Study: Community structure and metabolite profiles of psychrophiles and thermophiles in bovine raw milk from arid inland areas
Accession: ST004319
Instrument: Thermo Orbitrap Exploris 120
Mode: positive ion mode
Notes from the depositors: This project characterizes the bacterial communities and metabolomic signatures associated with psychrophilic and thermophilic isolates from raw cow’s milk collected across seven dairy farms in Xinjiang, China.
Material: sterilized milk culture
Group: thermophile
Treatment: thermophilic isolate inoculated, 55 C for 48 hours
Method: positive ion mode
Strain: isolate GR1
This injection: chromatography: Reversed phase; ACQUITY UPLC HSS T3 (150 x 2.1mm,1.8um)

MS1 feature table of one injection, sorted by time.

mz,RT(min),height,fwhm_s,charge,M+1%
840.009,7.33,3.6e5,4,-,-
783.552,7.33,2.5e5,2,-,-
451.364,7.33,2.4e5,3,-,-
666.506,7.33,2.4e5,2,-,-
895.731,7.33,1.5e5,2,-,-
963.588,7.34,1.8e5,3,-,-
748.615,7.34,1.6e5,1,-,-
408.370,7.35,3.2e5,6,-,-
596.170,7.35,1.9e5,7,-,-
543.120,7.35,1.7e5,2,-,-
858.626,7.35,3.3e5,7,-,-
780.573,7.35,3.2e5,6,-,-
959.689,7.35,2.8e5,4,1,82
364.343,7.35,2.8e5,3,-,-
855.215,7.35,2.6e5,2,-,-
527.436,7.35,2.1e5,2,-,-
452.396,7.35,2.1e5,11,-,-
653.962,7.35,1.9e5,3,-,-
231.125,7.35,1.8e5,3,-,-
998.765,7.35,1.3e5,2,-,-
497.389,7.36,2.9e5,7,-,-
633.420,7.36,2.8e5,7,-,-
508.583,7.36,1.9e5,3,-,-
828.200,7.36,1.7e5,2,-,-
541.416,7.36,3.3e5,7,-,-
297.241,7.36,2.1e5,5,-,-
920.591,7.36,1.7e5,3,-,-
779.351,7.36,1.6e5,2,-,-
124.081,7.37,1.9e5,3,-,-
316.322,7.37,1.7e5,7,-,-
663.529,7.37,2.3e5,14,-,-
406.330,7.37,2.1e5,3,-,-
533.281,7.37,2.0e5,2,-,-
124.093,7.37,1.7e5,3,-,-
915.786,7.38,2.5e5,26,-,-
462.266,7.38,2.2e5,2,-,-
971.960,7.38,2.0e5,2,-,-
469.333,7.38,2.5e5,6,-,-
692.372,7.38,2.4e5,8,-,-
854.194,7.38,1.9e5,2,-,-
